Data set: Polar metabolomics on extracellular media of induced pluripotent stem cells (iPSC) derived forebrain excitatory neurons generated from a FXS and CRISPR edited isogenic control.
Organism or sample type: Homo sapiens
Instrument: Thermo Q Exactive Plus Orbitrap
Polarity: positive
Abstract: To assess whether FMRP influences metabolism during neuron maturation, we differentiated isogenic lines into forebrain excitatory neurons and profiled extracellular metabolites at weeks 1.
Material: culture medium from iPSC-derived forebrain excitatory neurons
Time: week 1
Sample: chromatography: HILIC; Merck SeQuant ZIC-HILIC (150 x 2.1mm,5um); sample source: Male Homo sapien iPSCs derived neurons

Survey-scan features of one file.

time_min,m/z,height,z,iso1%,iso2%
0.05,158.118,4.2e5,-,-,-
0.07,136.087,3.8e5,-,-,-
0.12,202.108,1.0e5,-,-,-
0.12,191.085,3.3e4,-,-,-
0.15,240.137,2.3e4,-,-,-
0.22,152.118,3.5e4,-,-,-
0.24,165.077,1.0e5,-,-,-
0.24,182.129,3.2e4,-,-,-
0.27,84.081,2.7e5,-,-,-
0.27,141.102,1.1e5,-,-,-
0.27,241.119,2.9e4,-,-,-
0.29,184.064,3.4e4,-,-,-
0.29,123.081,3.1e4,-,-,-
0.29,140.107,2.9e4,-,-,-
0.29,166.053,2.9e4,-,-,-
0.32,269.211,3.6e4,-,-,-
0.32,177.066,3.1e4,-,-,-
0.32,142.061,2.9e4,-,-,-
0.32,149.060,2.7e4,-,-,-
0.34,272.186,3.3e4,-,-,-
0.34,291.243,2.7e4,-,-,-
0.34,220.170,2.7e4,-,-,-
0.37,118.082,8.3e4,-,-,-
0.37,147.113,8.2e4,-,-,-
0.37,238.180,2.6e4,-,-,-
0.37,223.144,2.5e4,-,-,-
0.39,140.082,3.9e5,-,-,-
0.39,107.061,3.8e5,-,-,-
0.39,114.128,2.6e5,-,-,-
0.39,149.082,2.2e5,-,-,-
0.39,127.050,1.2e5,-,-,-
0.39,160.901,9.9e4,-,-,-
0.39,203.121,8.4e4,-,-,-
0.39,194.092,4.2e4,-,-,-
0.39,199.083,4.0e4,-,-,-
0.39,177.139,3.7e4,-,-,-
0.39,207.088,3.3e4,-,-,-
0.39,174.055,3.3e4,-,-,-
0.39,155.057,3.3e4,-,-,-
0.39,130.164,3.2e4,-,-,-
0.39,210.124,3.2e4,-,-,-
0.39,197.092,3.2e4,-,-,-
0.41,113.082,5.5e4,-,-,-
0.41,227.117,4.6e4,-,-,-
0.41,192.077,3.3e4,-,-,-
0.41,163.123,3.1e4,-,-,-
0.44,196.064,3.3e4,-,-,-
0.44,184.133,3.0e4,-,-,-
0.49,175.090,3.0e4,-,-,-
0.51,130.164,4.0e4,-,-,-
0.51,178.132,3.2e4,-,-,-
0.51,240.170,3.2e4,-,-,-
0.51,152.093,2.8e4,-,-,-
0.56,172.133,1.3e5,-,-,-
0.56,83.086,3.4e4,-,-,-
0.56,156.113,3.2e4,-,-,-
0.56,107.967,2.7e4,-,-,-
0.58,179.081,3.3e4,-,-,-
0.58,190.098,3.1e4,-,-,-
0.58,319.055,3.0e4,-,-,-
0.61,126.074,2.7e4,-,-,-
0.63,105.074,3.2e4,-,-,-
0.66,211.144,3.4e4,-,-,-
0.66,293.222,2.8e4,-,-,-
0.68,106.087,2.3e5,-,-,-
0.68,200.093,3.4e4,-,-,-
0.68,123.075,3.1e4,-,-,-
0.68,149.060,2.7e4,-,-,-
0.68,141.139,2.7e4,-,-,-
0.68,139.061,2.6e4,-,-,-
0.68,332.185,2.4e4,-,-,-
0.68,98.985,2.4e4,-,-,-
0.70,228.196,3.1e4,-,-,-
0.70,160.087,3.0e4,-,-,-
0.73,84.056,1.2e5,-,-,-
0.73,130.164,6.0e4,-,-,-
0.73,130.154,5.6e4,-,-,-
0.73,237.164,3.3e4,-,-,-
0.73,184.080,2.6e4,-,-,-
0.75,228.007,4.6e4,-,-,-
0.75,395.186,4.3e4,-,-,-
0.75,183.078,3.3e4,-,-,-
0.78,381.171,3.9e4,-,-,-
0.78,192.077,3.8e4,-,-,-
0.78,164.118,3.4e4,-,-,-
0.78,181.134,3.0e4,-,-,-
0.78,101.060,2.8e4,-,-,-
0.78,200.201,2.7e4,-,-,-
0.83,168.076,1.0e5,-,-,-
0.85,297.221,5.5e4,-,-,-
0.85,252.025,4.4e4,-,-,-
0.85,131.156,3.8e4,-,-,-
0.85,134.096,3.8e4,-,-,-
0.85,164.071,3.6e4,-,-,-
0.85,219.124,3.2e4,-,-,-
0.85,89.060,2.7e4,-,-,-
0.87,101.071,3.0e5,-,-,-
0.87,132.166,5.1e4,-,-,-
0.87,111.044,4.3e4,-,-,-
0.87,212.106,4.2e4,-,-,-
